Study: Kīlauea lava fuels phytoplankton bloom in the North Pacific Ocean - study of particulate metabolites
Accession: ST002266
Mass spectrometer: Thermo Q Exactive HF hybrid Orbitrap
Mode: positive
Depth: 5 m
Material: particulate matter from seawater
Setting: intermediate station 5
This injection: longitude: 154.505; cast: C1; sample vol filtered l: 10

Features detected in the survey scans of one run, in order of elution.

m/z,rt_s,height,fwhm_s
172.9949,219,3.7e4,13
111.5379,220,3.4e4,10
101.0795,220,4.3e4,16
120.0238,221,7.3e5,12
278.0272,221,3.8e5,25
259.1476,221,3.6e5,14
188.5634,221,2.7e5,2
279.1592,221,1.3e5,14
255.0111,221,1.0e5,7
293.9994,221,7.6e4,14
277.0982,221,7.3e4,9
185.1149,221,6.8e4,7
213.2837,221,6.7e4,5
214.8998,221,6.4e4,5
274.0896,221,6.3e4,6
317.0911,221,6.2e4,14
316.0527,221,5.6e4,10
190.8482,221,3.6e4,4
180.0730,221,6.1e5,14
149.0234,221,4.1e5,122
339.0687,221,3.2e5,19
215.0895,221,2.9e5,14
215.0868,221,1.6e5,15
354.0332,221,1.2e5,6
189.0597,221,8.6e4,14
228.1052,221,6.7e4,19
187.1264,221,4.7e4,6
298.0420,221,4.4e4,12
190.0582,221,4.1e4,7
231.1162,221,4.3e5,12
176.5538,221,4.2e5,12
167.5485,221,1.1e5,9
148.1121,221,6.7e4,15
323.0911,221,6.4e4,5
172.1526,221,6.0e4,8
237.0750,221,4.7e4,4
241.1045,221,3.9e4,4
171.1015,221,3.8e4,21
274.1220,221,3.7e4,6
111.0206,222,5.5e5,26
181.0717,222,7.4e4,9
222.6243,222,4.6e4,3
180.5737,222,4.4e4,12
266.1009,222,3.7e4,4
206.0449,222,3.6e5,4
222.6223,222,6.0e4,10
315.0954,222,4.1e4,23
279.0304,222,3.9e4,25
184.5399,222,6.8e4,7
329.0398,222,4.7e4,19
228.2323,222,4.7e4,9
186.1853,222,4.4e4,17
197.0481,222,3.4e4,3
158.0029,223,6.8e5,174
235.1692,223,5.7e4,28
216.0954,224,1.9e5,2
446.2599,224,1.2e5,3
196.5497,224,4.4e4,18
176.0135,224,2.2e5,320
198.1854,224,3.4e4,19
135.9923,224,3.6e4,57
94.5463,225,1.6e5,3
217.1071,225,6.4e5,4
239.0890,225,3.1e5,3
216.0957,225,1.6e5,9
234.1337,225,1.5e5,3
173.0809,225,1.5e5,4
262.1650,225,1.2e5,3
160.0304,225,1.0e5,107
195.1017,225,3.7e4,83
279.1704,226,5.1e4,3
106.0655,226,3.4e4,12
124.0413,227,3.4e5,27
188.5634,227,2.1e5,3
173.9590,227,3.4e4,45
123.0457,227,3.5e4,2
433.5311,228,3.7e4,16
90.5075,228,3.7e4,30
112.0760,229,3.3e4,107
94.5460,229,1.9e5,5
460.2391,229,6.8e4,3
120.0238,230,7.2e5,2
180.5746,230,5.2e4,5
214.1154,230,4.9e4,8
188.5634,230,1.7e5,1
120.0238,232,6.7e5,6
130.0081,232,4.3e5,385
111.5222,232,6.1e4,6
200.9913,232,7.8e4,234
222.6242,232,4.6e4,5
102.0411,232,3.4e4,13
99.0137,232,5.7e4,2
172.9963,233,5.1e4,39
95.5460,233,3.4e4,69
152.0416,233,3.4e4,23
236.1128,233,1.2e5,3
159.0652,233,7.0e4,4
151.0915,234,7.9e4,4
241.0682,234,5.9e4,3
213.2834,234,4.2e4,7
214.9002,234,4.2e4,8
217.9891,234,3.6e4,15
148.0726,235,4.2e4,3
172.1332,235,1.2e5,8
135.0805,235,4.3e4,6
188.5634,235,1.7e5,4
170.1176,236,5.5e5,3
210.1101,236,1.2e5,3
188.1282,236,3.8e5,3
142.1227,236,2.0e5,3
233.1860,236,1.9e5,3
124.1123,236,1.1e5,3
146.0601,236,6.2e4,3
152.0165,236,5.3e4,4
111.5221,237,5.9e4,5
180.5742,237,4.3e4,7
292.0267,237,3.5e4,3
111.0206,237,5.4e5,8
214.0637,238,3.7e4,5
130.1592,238,5.4e4,8
227.1481,238,4.4e4,4
188.5635,239,1.5e5,6
111.5222,239,5.2e4,5
162.0550,239,1.6e5,3
111.5380,239,3.6e4,6
94.5460,240,2.1e5,42
120.0238,241,6.2e5,2
213.2834,243,3.2e4,6
120.0238,243,5.7e5,2
212.1184,243,3.5e4,4
120.0238,244,5.8e5,4
99.0141,244,5.4e4,12
173.9596,244,3.3e4,21
102.0273,245,3.9e4,2
111.5220,246,3.8e4,4
111.0206,247,5.2e5,6
111.5222,247,5.3e4,6
102.0413,247,3.4e4,10
99.0141,248,4.8e4,4
459.2801,248,1.3e5,3
481.2622,249,7.6e4,3
504.3381,249,4.8e4,3
119.0857,249,3.5e4,5
279.1703,249,6.1e4,4
99.0138,249,3.7e4,2
111.5380,249,3.6e4,10
111.0206,250,5.4e5,5
257.1359,250,3.8e4,6
222.6235,250,4.3e4,5
120.0238,251,5.4e5,3
99.0140,251,4.2e4,4
180.5746,252,3.9e4,15
403.1662,252,4.6e4,3
320.7233,253,3.4e4,3
180.5742,253,3.2e4,2
490.2861,253,1.2e5,2
123.0457,253,5.1e4,28
214.1101,254,4.3e4,3
102.0276,254,4.2e4,10
349.2235,255,2.3e5,3
90.5075,255,3.6e4,35
99.0139,255,3.4e4,3
405.1351,255,2.6e5,2
252.0803,255,2.3e5,2
382.1497,255,1.7e5,2
467.1060,255,5.8e4,2
111.5221,255,4.3e4,9
382.1562,255,4.2e4,2
231.5670,256,8.2e4,3
244.0914,256,3.4e4,2
153.0547,257,5.8e4,6
180.5747,257,4.6e4,6
210.1064,257,3.6e4,2
192.0958,257,3.2e4,2
99.0139,257,4.0e4,2
245.9154,257,3.2e4,30
344.2544,257,4.9e4,3
228.2323,257,3.5e4,13
111.5380,258,3.7e4,7
176.9916,258,5.9e4,196
504.2653,258,5.8e4,3
119.0857,258,3.8e4,9
102.0262,258,3.4e4,7
158.0029,259,6.6e5,25
124.0414,259,2.6e5,6
188.5634,259,2.3e5,7
111.5379,259,3.5e4,3
99.0141,259,4.5e4,3
111.0206,260,5.2e5,7
392.2181,260,4.9e4,3
119.0857,260,3.7e4,3
216.0956,260,1.2e5,16
339.1915,260,4.7e4,3
180.5737,260,3.3e4,8
172.9963,261,5.0e4,49
188.5634,261,1.9e5,6
111.0206,262,5.4e5,2
132.0037,262,1.1e5,502
159.0062,262,3.8e4,208
214.0639,262,3.5e4,5
99.0141,263,4.9e4,5
111.5380,263,4.3e4,4
213.2836,263,3.3e4,7
180.5748,264,4.3e4,4
274.0896,264,4.4e4,15
156.9907,265,2.3e5,7
162.9982,265,3.2e4,68
120.0238,266,4.7e5,6
124.0414,266,2.5e5,8
123.9646,266,1.5e5,52
233.9667,266,5.9e4,122
222.6221,266,5.6e4,15
102.0268,266,4.3e4,7
102.0411,266,4.2e4,17
121.9664,266,3.5e5,85
111.9848,266,1.2e5,310
173.9597,266,4.0e4,35
213.2836,266,3.5e4,6
214.9000,266,3.4e4,13
462.2730,267,3.2e4,2
170.4693,268,9.9e4,76
111.0206,268,5.6e5,6
344.2545,268,1.8e5,3
156.9907,268,2.3e5,3
216.0964,268,1.0e5,23
94.5462,269,1.9e5,5
180.5744,269,3.6e4,11
158.0029,269,6.9e5,4
111.5220,269,5.9e4,4
403.1663,269,4.1e4,3
280.1755,269,3.4e4,3
520.3332,270,4.7e5,3
525.2887,270,4.1e4,3
111.5380,270,4.0e4,7
548.3644,270,3.2e4,2
111.0206,271,5.6e5,7
503.3064,271,5.6e4,3
120.0238,271,4.4e5,6
334.2224,271,4.3e4,3
99.0136,271,4.2e4,2
169.9773,271,6.1e5,479
188.5634,272,2.0e5,6
111.5220,272,4.2e4,4
137.9876,272,4.4e5,430
102.0414,272,4.5e4,11
156.9907,273,2.5e5,4
394.2338,273,3.8e4,2
94.5461,273,1.9e5,9
214.1152,273,3.6e4,30
111.0209,274,4.8e5,2
127.9669,274,3.7e4,138
143.0605,274,3.5e4,15
534.3124,275,9.2e4,2
111.5380,275,4.3e4,6
260.0013,276,1.9e5,346
120.0238,276,4.5e5,12
95.5460,276,3.3e4,5
99.0141,276,4.8e4,6
111.5222,276,4.6e4,6
222.6240,276,4.6e4,3
340.2595,276,3.5e4,2
156.9907,277,2.3e5,2
381.1376,277,7.0e4,3
124.0414,277,2.6e5,3
394.2337,278,5.1e4,3
222.6229,278,5.3e4,13
111.5411,279,2.6e5,65
188.5634,279,1.7e5,8
329.0145,279,3.7e4,3
548.2918,280,5.6e4,2
111.5375,281,3.5e4,10
111.5221,281,5.2e4,5
158.0029,282,6.6e5,13
222.6215,282,4.5e4,2
99.0140,283,4.5e4,4
124.0417,284,2.6e5,2
102.0412,284,4.2e4,5
124.0413,285,2.4e5,7
156.9907,285,2.3e5,9
193.0627,285,4.1e4,99
197.1173,285,3.2e4,12
111.5221,286,5.3e4,4
99.0140,286,3.4e4,3
95.0496,286,8.1e5,6
119.0858,286,3.5e4,38
124.0413,287,2.3e5,8
506.2995,287,3.3e4,2
564.3594,287,2.0e5,2
222.6228,287,5.7e4,8
156.9907,288,2.4e5,4
99.0140,288,3.6e4,3
94.5460,288,1.9e5,16
166.0801,288,1.0e5,3
158.0029,289,6.4e5,34
229.1639,289,4.4e4,4
111.0206,289,6.2e5,6
157.0857,289,3.5e4,14
180.5746,289,3.9e4,5
227.9828,290,2.0e5,527
188.5634,290,2.2e5,14
266.8842,291,3.8e4,53
103.9559,291,2.8e5,32
578.3388,291,7.0e4,2
156.9907,292,2.4e5,4
222.6221,292,5.7e4,23
102.0275,293,5.6e4,23
103.9559,293,2.8e5,30
111.5222,293,5.9e4,5
295.1782,293,3.5e4,2
276.9334,293,3.2e4,41
124.0414,294,2.2e5,6
144.9963,294,3.3e4,7
156.9907,294,2.5e5,14
141.9834,294,5.9e4,8
130.5218,294,3.2e4,13
94.5461,295,1.8e5,3
113.1077,295,6.0e4,194
134.0902,295,2.7e5,1
157.0856,295,3.4e4,6
111.0206,295,5.6e5,8
212.1646,295,3.9e4,2
130.0864,296,3.4e4,62
183.1115,296,9.5e4,2
98.9847,296,8.3e4,9
99.0141,296,4.2e4,7
592.3178,296,4.0e4,2
151.5579,297,1.3e5,3
172.0712,297,1.3e5,3
237.0826,297,6.6e4,4
266.0611,297,5.2e4,4
302.1062,297,3.8e4,3
159.0409,297,3.8e4,2
249.0769,297,3.5e4,3
296.0523,297,1.9e5,4
189.9798,297,7.9e4,230
143.0660,297,7.5e4,3
440.1706,297,7.5e4,3
285.1246,297,6.4e4,3
292.0921,297,6.1e4,4
318.0343,297,4.5e4,3
137.1122,297,4.4e4,4
399.1437,297,4.4e4,3
175.1169,297,4.3e4,4
305.1070,297,3.7e4,4
264.0480,297,3.3e4,3
281.0268,297,3.2e4,2
182.1055,298,8.5e5,4
306.0811,298,5.0e5,4
265.0545,298,3.7e5,4
151.0915,298,2.1e5,4
163.5792,298,1.6e5,3
122.0889,298,1.4e5,4
342.1288,298,1.2e5,4
277.0558,298,8.3e4,4
152.0712,298,7.8e4,4
298.0493,298,7.7e4,3
132.0778,298,7.7e4,4
280.0747,298,6.2e4,3
290.1035,298,5.9e4,3
380.0250,298,5.1e4,4
328.0631,298,4.7e4,3
220.5888,298,4.3e4,2
123.0968,298,4.2e4,3
305.0748,298,4.1e4,4
380.0048,298,4.0e4,4
310.1027,298,3.9e4,3
283.0973,298,3.9e4,3
483.0964,298,3.3e4,2
95.0497,298,6.8e5,2
160.0600,298,2.3e5,3
301.1022,298,2.1e5,3
317.0746,298,9.2e4,4
171.0648,298,7.9e4,4
150.5516,298,7.4e4,3
198.1287,298,6.0e4,5
390.0336,298,5.2e4,4
203.0840,298,5.2e4,4
226.1599,298,4.6e4,3
283.0650,298,4.6e4,3
358.0430,298,4.4e4,4
300.0960,298,3.7e4,3
282.0909,298,3.6e4,3
150.0852,298,3.3e4,3
94.5463,298,1.7e5,4
333.1187,298,7.5e4,3
179.0896,298,4.4e4,3
139.5468,298,4.0e4,3
170.9804,298,3.2e4,9
188.5635,299,1.7e5,6
307.0847,299,4.0e4,5
111.5222,299,6.2e4,5
117.0281,299,3.5e4,11
95.0496,300,6.7e5,1
200.1466,300,3.0e5,44
608.3854,301,8.6e4,3
123.0458,301,9.0e4,26
111.5221,301,5.6e4,2
188.5634,302,1.7e5,3
222.6238,302,5.3e4,9
95.0496,302,6.7e5,8
